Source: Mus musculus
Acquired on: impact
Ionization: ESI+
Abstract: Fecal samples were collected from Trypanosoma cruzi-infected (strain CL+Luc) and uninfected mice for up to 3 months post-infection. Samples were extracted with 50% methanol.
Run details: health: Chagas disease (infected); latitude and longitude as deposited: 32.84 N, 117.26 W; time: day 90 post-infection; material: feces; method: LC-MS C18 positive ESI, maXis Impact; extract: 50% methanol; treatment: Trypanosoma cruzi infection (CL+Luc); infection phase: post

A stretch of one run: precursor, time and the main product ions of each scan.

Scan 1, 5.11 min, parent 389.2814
353.2483 100
335.2379 78
159.1200 33
355.2639 30
145.1040 30
371.2595 29
317.2279 28
133.1039 28
197.1347 26
245.1561 26
157.1039 26
225.1659 22
227.1464 22
211.1499 22
185.1347 22
147.1196 22
175.1145 20
354.2517 20

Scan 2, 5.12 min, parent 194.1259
152.1098 100
92.0534 36
134.0993 26
119.0759 10
135.0478 8
106.0684 6
115.0572 6
153.1115 5
91.0582 5
132.0844 5
65.0433 5
79.0586 5
117.0715 5
107.0892 5
180.1036 4
118.0680 4

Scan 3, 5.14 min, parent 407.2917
353.2497 100
243.1407 53
307.2435 47
213.1661 45
371.2590 33
335.2403 32
354.2545 28
199.1493 25
147.1201 23
245.1568 22
197.1340 22
145.1036 21
159.1190 17
308.2464 16
227.1435 15
325.2563 14
225.1646 13
231.1768 13

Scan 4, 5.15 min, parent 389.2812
355.2649 100
159.1198 67
353.2487 45
335.2384 34
147.1205 30
337.2537 29
145.1039 28
133.1041 28
135.1200 27
161.1352 26
199.1496 21
371.2568 21
105.0731 20
173.1346 18
356.2668 18
175.1138 17
373.2749 17
107.0891 16

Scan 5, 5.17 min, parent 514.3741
131.0738 100
447.2945 42
103.0793 16
117.0945 9
189.1154 7
132.0795 6
259.1826 6
175.1370 5
447.2518 5

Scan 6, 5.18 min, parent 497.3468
131.0736 100
149.0987 50
103.0789 27
189.1295 24
132.0787 12
117.0937 10
133.1051 7
145.1023 6
150.1049 6
203.1452 6
479.2648 6
175.1155 6
185.1372 6
85.0692 6
337.2581 6
319.2427 6
465.2550 5
355.2630 5

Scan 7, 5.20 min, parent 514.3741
131.0735 100
447.2944 45
103.0792 14
259.1786 6
189.1147 6
132.0761 6
117.0960 4
175.1355 4
287.1792 3
112.1143 3

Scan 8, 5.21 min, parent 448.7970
124.0790 100
447.2465 73
140.1103 71
253.1931 45
355.2639 38
446.2674 36
429.2310 31
147.1166 14
138.0948 12
356.2685 12
271.2088 11
255.2153 10
254.1973 9
411.2615 9
133.1034 9
159.1200 8
175.1143 8
149.1350 8

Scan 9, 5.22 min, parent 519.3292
447.2939 100
448.2977 22
449.3008 4

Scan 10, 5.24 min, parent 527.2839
411.2905 100
393.2816 74
412.2946 44
394.2848 30
145.1056 26
267.1788 22
353.2503 21
429.2999 19
365.2846 18
143.0882 18
287.2043 15
269.1909 14
241.1996 13
209.1378 11
147.1185 11
159.1200 11
213.1287 10
375.2641 10

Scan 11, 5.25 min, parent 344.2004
239.1497 100
222.1870 35
139.0236 16
155.1458 15
240.1956 14
240.1530 13
95.0893 10
223.1726 9
241.1458 7
194.1937 7
284.1694 6
258.1567 5
133.1044 5
107.0894 4
123.1209 4
154.0340 4

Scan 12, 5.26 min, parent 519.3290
447.2941 100
517.3463 37
448.2981 24
353.1995 7
335.1899 6
449.2975 5
383.2940 4
137.0997 4
196.1369 3
163.1154 3

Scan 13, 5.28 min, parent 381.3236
346.2776 100
363.3028 82
163.0786 58
151.0791 52
275.2021 45
292.2282 40
347.2763 35
364.3015 31
175.1135 19
135.0843 18
257.1906 18
165.0939 14
187.1140 14
247.2067 12
276.2060 11
119.0867 10
72.0862 9
123.0845 9

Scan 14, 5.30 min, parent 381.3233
346.2759 100
363.3014 84
163.0786 58
151.0787 57
292.2274 37
275.2031 37
347.2772 26
165.0946 18
364.3060 17
161.0997 17
145.1049 16
247.2063 15
147.0839 12
175.1140 12
257.1931 12
135.0821 11
109.1061 11
163.1130 11

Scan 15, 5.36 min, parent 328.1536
238.1127 100
268.1227 87
298.1328 83
245.1206 32
208.1018 30
259.1166 28
239.1180 25
257.1191 21
275.1302 19
209.1090 18
215.1094 16
202.1009 14
217.1117 12
247.1172 11
258.1243 11
289.1286 11
216.1185 9
227.1105 9

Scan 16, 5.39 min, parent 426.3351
355.2647 100
356.2675 28
373.2760 26
247.1705 9
147.1199 8
374.2790 7
245.1550 7
161.1359 6
159.1193 6
145.1040 6
213.1653 6
133.1046 5
337.2548 5
261.1863 5
371.2589 5
207.1395 4
107.0886 4
411.2196 4

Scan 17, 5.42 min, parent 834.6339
373.2756 100
355.2652 94
426.3232 34
374.2788 27
356.2685 24
431.2787 19
427.3259 10
391.2859 10
375.2816 4
817.5844 3
357.2711 3

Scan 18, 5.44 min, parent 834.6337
373.2755 100
355.2648 91
426.3227 32
374.2789 26
356.2685 24
431.2779 13
391.2865 10
427.3262 9
375.2813 4
817.5851 3
337.2538 3

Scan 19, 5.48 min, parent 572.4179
131.0740 100
505.3380 16
471.2774 11
117.0938 11
103.0793 11
189.1150 9
132.0762 7
455.3139 6
489.2894 4
465.2561 3
175.1357 3

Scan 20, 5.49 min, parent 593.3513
180.1046 100
303.1721 67
343.1673 14
304.1751 14
468.2502 13
181.1078 12
344.1727 9
124.0789 7
469.2545 4

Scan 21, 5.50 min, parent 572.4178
131.0735 100
505.3372 17
103.0787 16
132.0768 10
117.0938 10
189.1153 9
471.2777 5
455.3118 4
247.1570 4
175.1366 4
489.2930 4

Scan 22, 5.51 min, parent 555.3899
131.0733 100
455.3138 56
456.3157 21
103.0787 19
166.0892 9
120.0842 8
117.0952 7
175.1386 6
132.0780 5
277.0893 4
473.3132 4
189.1163 4
180.1046 4
324.2243 4
457.3205 4
85.0338 3
552.3840 3
99.0859 3

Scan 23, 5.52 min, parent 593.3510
180.1045 100
303.1721 50
181.1077 11
304.1753 10
343.1661 8
124.0788 6
468.2495 6
344.1738 6
470.2653 4

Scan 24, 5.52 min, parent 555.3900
131.0734 100
455.3130 38
103.0796 24
456.3156 14
132.0746 10
117.0957 8
122.0316 7
135.1179 7
144.1055 6
180.1033 6
333.2028 6
229.1575 6
277.0900 6
175.1357 5
85.0695 5
189.1103 5
335.2224 5
121.1030 4

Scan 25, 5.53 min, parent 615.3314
313.1541 100
202.0862 56
325.1545 52
315.1698 28
314.1566 17
131.0738 12
180.1051 10
462.2681 9
326.1565 8
146.0619 8
327.1690 8
281.1314 6
203.0901 6
316.1753 5
148.0750 4
367.1650 4
492.2483 4
281.1573 4

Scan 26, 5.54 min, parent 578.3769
505.3351 100
506.3351 18
507.3430 4

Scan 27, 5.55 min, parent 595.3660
180.1045 100
303.1721 35
181.1076 12
304.1755 7
470.2661 6
124.0785 4
345.1823 3

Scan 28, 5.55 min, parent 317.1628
180.1039 100
240.0570 37
242.0741 18
224.0610 16
222.0460 15
120.0857 14
204.0357 13
206.0495 13
181.1093 11
124.0813 8
258.0660 6
214.0777 6
225.0657 6
196.0673 6
121.0912 5
162.0929 5
138.0928 5
97.1066 4

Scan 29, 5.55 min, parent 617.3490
313.1539 100
202.0858 58
325.1533 50
315.1695 25
615.3156 21
314.1569 16
326.1579 10
327.1684 9
148.0764 7
146.0618 6
203.0895 6
180.1039 5
316.1723 5
490.2314 4
540.0085 4
367.1625 3

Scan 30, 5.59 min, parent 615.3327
313.1541 100
202.0868 70
315.1701 60
325.1540 52
327.1684 24
180.1043 12
314.1571 11
203.0913 9
326.1572 9
148.0757 7
146.0603 6
316.1753 6
492.2468 5
281.1647 4
367.1595 4
303.1719 4
357.2819 4
462.2690 3

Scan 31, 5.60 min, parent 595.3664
180.1046 100
303.1722 21
181.1078 11
305.1873 5
304.1750 4

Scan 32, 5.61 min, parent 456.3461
149.0987 100
85.0326 93
277.2189 86
121.1046 50
449.2586 42
135.1196 37
149.1355 35
189.1302 35
379.2507 32
144.1050 31
431.2453 23
107.0893 22
133.1051 21
361.2383 21
357.2808 20
147.1185 18
81.0750 17
161.1332 17

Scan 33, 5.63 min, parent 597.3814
180.1045 100
303.1724 17
181.1077 13
162.0576 7
208.0629 6
190.0527 4
304.1746 4
305.1870 4
462.2701 4

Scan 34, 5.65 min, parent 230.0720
202.0344 100
169.0552 59
158.0623 56
130.0308 21
174.0395 18
170.0607 14
184.0226 11
202.0705 11
197.0856 11
215.0438 10
186.0403 9
147.0315 7
184.0751 7
196.0812 7
203.0363 6
115.0551 5
204.0277 5
142.0723 5

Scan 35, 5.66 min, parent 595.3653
180.1044 100
303.1724 33
162.0578 14
181.1074 10
462.2705 9
208.0631 8
190.0524 8
305.1866 4
337.2550 4
304.1746 4
470.2669 3

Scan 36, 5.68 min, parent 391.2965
355.2646 100
327.2692 53
161.1349 47
159.1194 47
147.1198 46
309.2595 44
215.1828 37
133.1038 36
337.2540 33
145.1039 32
373.2755 31
213.1657 29
199.1496 29
121.1038 22
356.2669 22
201.1659 21
107.0892 21
105.0734 19

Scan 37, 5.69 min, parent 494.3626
333.2437 100
123.0467 75
85.0321 45
334.2466 24
435.2726 23
449.2578 21
305.2491 20
467.2686 14
149.0992 14
189.1296 12
431.2448 12
144.1046 12
411.1967 8
413.2335 8
161.1373 8
436.2800 7
124.0511 7
465.2465 7

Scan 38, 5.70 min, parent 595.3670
180.1046 100
303.1729 25
462.2678 16
181.1069 14
162.0583 12
208.0635 10
337.2558 9
305.1868 5
190.0535 5
304.1757 5
470.2628 4
344.1755 3
463.2725 3
124.0792 3

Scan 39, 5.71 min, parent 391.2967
355.2645 100
159.1198 69
145.1045 32
133.1046 29
161.1358 28
373.2745 27
147.1193 27
356.2672 23
337.2543 23
213.1661 22
199.1505 20
107.0889 18
173.1350 16
105.0730 15
121.1050 13
157.1036 13
131.0894 13
215.1806 13

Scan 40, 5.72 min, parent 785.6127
357.2808 100
358.2815 32
355.2649 12
135.1192 8
339.2719 8
275.2055 7
375.2959 6
121.1043 5
221.1587 5
167.1087 5
147.1227 5

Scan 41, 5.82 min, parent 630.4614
131.0734 100
103.0787 19
563.3795 12
189.1127 10
117.0939 6
132.0772 5
175.1368 5
247.1561 5

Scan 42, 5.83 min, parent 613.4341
131.0735 100
462.2662 18
103.0780 12
463.2726 8
337.2523 8
194.1185 6
189.1137 6
117.0937 5
480.2854 5
99.0841 5
313.1620 4
180.1000 4
132.0770 4
611.3643 4
373.2725 3

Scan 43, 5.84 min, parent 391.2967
309.2597 100
355.2651 53
145.1043 52
337.2544 23
310.2636 22
149.1357 21
215.1820 21
199.1503 20
201.1663 16
147.1200 15
159.1201 14
213.1662 14
356.2683 13
133.1038 10
161.1359 10
227.1810 10
319.2436 9
119.0889 8

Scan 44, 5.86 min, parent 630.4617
131.0735 100
103.0789 20
563.3718 10
175.1362 9
189.1138 7
117.0939 6
355.2687 5
536.2375 5
247.1588 4
315.1712 3
219.1642 3
447.2384 3
465.2623 3
613.4139 3
356.2738 3

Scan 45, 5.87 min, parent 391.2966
309.2593 100
145.1040 65
355.2652 58
199.1512 28
149.1354 26
337.2541 26
310.2628 25
215.1812 24
201.1668 22
213.1665 20
147.1195 19
159.1199 17
133.1042 14
161.1355 13
227.1813 13
356.2679 12
245.1556 11
107.0893 11

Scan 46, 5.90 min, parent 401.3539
383.3338 100
135.1196 68
161.1358 67
147.1194 67
133.1049 62
201.1675 51
215.1828 50
107.0897 44
109.1042 42
365.3219 41
121.1046 40
189.1672 38
149.1371 38
187.1510 36
159.1208 35
175.1508 34
384.3376 31
127.1151 30

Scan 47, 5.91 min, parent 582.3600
146.0629 100
192.0680 71
174.0576 60
147.0668 12
193.0715 10
355.2643 8
175.0612 7
337.2542 7
356.2674 3

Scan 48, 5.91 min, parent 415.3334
413.2678 100
397.3098 32
159.1193 29
147.1194 21
135.1204 18
157.1033 17
395.2965 17
145.1050 17
119.0884 17
161.1363 17
199.1500 16
133.1043 16
109.1046 16
253.1966 16
252.1884 16
398.3152 15
255.2101 13
175.1507 11

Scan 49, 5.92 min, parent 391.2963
147.1205 100
145.1045 70
325.2547 64
309.2603 60
355.2646 44
213.1655 41
199.1502 38
159.1194 32
215.1820 29
161.1353 28
353.2498 24
133.1043 23
119.0886 23
335.2381 22
107.0894 21
201.1658 21
327.2702 19
149.1348 19

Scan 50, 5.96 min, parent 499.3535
497.3271 100
126.0259 36
337.2531 36
377.2066 34
151.1124 31
199.1522 31
368.2250 29
409.3421 26
84.0850 25
165.0923 25
147.1193 24
367.2175 24
479.2741 24

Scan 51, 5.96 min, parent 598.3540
162.0584 100
208.0634 97
355.2639 54
190.0518 48
462.2705 19
356.2661 15
337.2535 13
209.0649 11
463.2712 11
191.0562 8
163.0605 7
338.2514 5
227.1462 4
245.1548 4
126.0239 3
319.2412 3
199.1485 3

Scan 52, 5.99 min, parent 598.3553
208.0630 100
162.0574 81
355.2646 72
190.0523 50
462.2672 45
146.0628 30
337.2548 27
311.1398 18
162.1149 16
163.0613 13
297.1266 12
192.0687 12
356.2679 11
463.2700 11
126.0264 10
209.0670 9
227.1458 8
159.1181 7

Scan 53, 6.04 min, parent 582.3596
146.0630 100
192.0679 57
174.0573 50
355.2639 11
147.0657 9
193.0725 8
175.0613 5
337.2529 3
356.2689 3

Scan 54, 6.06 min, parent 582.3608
146.0625 100
174.0567 52
192.0682 52
147.0660 11
355.2664 9
193.0718 7
162.0567 6
175.0602 6
190.0520 3
208.0631 3

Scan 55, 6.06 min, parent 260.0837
245.0519 100
203.0417 26
216.0492 18
230.0273 13
246.0542 11
159.0706 8
200.0704 7
175.0474 6
212.0716 6
217.0555 5
228.0481 5
247.0477 4
204.0440 4

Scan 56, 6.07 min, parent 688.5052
131.0733 100
189.1145 15
175.1346 12
621.4158 10
132.0768 9
103.0797 9
117.0938 9
247.1560 6

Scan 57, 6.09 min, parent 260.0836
245.0521 100
203.0424 23
216.0493 18
230.0300 10
175.0473 10
246.0542 9
212.0700 5
200.0742 5
217.0566 5
204.0370 3
247.0498 3

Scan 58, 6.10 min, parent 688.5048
131.0730 100
189.1142 16
103.0785 14
117.0936 10
621.4204 10
247.1549 9
132.0767 8
175.1343 8
233.1731 3
671.4589 3

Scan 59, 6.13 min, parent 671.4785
131.0732 100
103.0785 23
132.0787 12
189.1156 7
536.2318 7
117.0949 7
277.2114 6
175.1397 5

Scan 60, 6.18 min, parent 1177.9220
357.2807 100
358.2840 25
375.2909 18
785.5940 12
786.5972 6
339.2701 5
376.2944 5
359.2867 3

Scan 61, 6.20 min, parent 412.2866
357.2800 100
358.2838 21
147.1201 21
161.1357 20
247.1692 18
215.1808 17
135.1201 17
261.1879 15
107.0889 14
195.1395 14
355.2635 14
243.2100 13
121.1054 13
221.1563 12
201.1669 12
149.1366 12
175.1510 12
244.2174 9

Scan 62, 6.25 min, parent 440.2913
299.2593 100
300.2637 31
149.1000 24
95.0890 18
268.2668 12
161.1367 11
135.1212 9
109.1042 9
175.1207 9
85.1051 9
149.1350 9
185.1364 8
147.1208 8
187.1538 7
123.1218 7
301.2567 7
107.0874 6
119.0877 6

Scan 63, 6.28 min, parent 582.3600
146.0631 100
192.0679 92
355.2645 69
174.0575 68
356.2686 20
147.0660 10
193.0706 10
175.0605 8
245.1553 5

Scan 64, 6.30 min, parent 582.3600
146.0628 100
192.0678 96
355.2645 77
174.0573 70
356.2675 20
147.0658 11
193.0714 10
175.0602 7
245.1558 5
337.2535 3
357.2698 3

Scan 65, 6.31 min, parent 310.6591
266.0361 100
248.0256 48
238.0412 35
220.0302 31
230.0139 27
240.0562 26
204.0373 21
222.0471 16
202.0200 16
186.0254 16
284.0461 13
213.1660 10
267.0388 9
159.1190 9
107.0890 8
105.0725 7
145.1055 7
147.1160 7

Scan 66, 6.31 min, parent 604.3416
214.0498 100
413.2670 42
215.0527 13
414.2704 12
192.0663 9
355.2645 8
146.0631 7
356.2654 6
174.0573 5
193.0719 4
431.2778 4

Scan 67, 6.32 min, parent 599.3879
192.0679 100
355.2643 68
146.0624 58
174.0573 47
356.2680 22
214.0475 12
193.0706 10
462.2664 8
337.2534 8
413.2659 6
147.0674 6
338.2555 4
357.2781 4
126.0252 4
463.2687 4
227.1460 4
175.0599 3
147.1202 3

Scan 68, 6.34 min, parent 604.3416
214.0497 100
413.2654 42
215.0522 10
414.2705 9
146.0627 6
356.2644 5
431.2756 5
355.2631 5
483.2540 5
165.0901 5
561.3485 4
193.0665 4
357.2700 4
132.1054 3

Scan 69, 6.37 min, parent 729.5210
131.0732 100
103.0787 13
117.0950 12
189.1140 11
132.0779 11
175.1302 5

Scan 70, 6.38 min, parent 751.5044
679.4559 100
680.4642 36
131.0733 31
132.0761 16
103.0781 14
681.4680 12
189.1150 8

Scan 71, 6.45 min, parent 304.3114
212.2410 100
91.0576 94
284.2971 9
254.2865 9
92.0611 9
213.2428 5
255.2912 4
109.1048 4

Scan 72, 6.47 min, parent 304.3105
91.0579 100
212.2406 89
284.2957 9
254.2870 5
135.1170 4

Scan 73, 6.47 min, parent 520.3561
184.0760 100
104.1096 23
185.0798 7
86.0993 6
502.3382 4
258.1104 3
517.3683 3
337.2698 3

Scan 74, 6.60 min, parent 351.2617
349.2358 100
311.1945 37
121.0327 23
168.0725 18
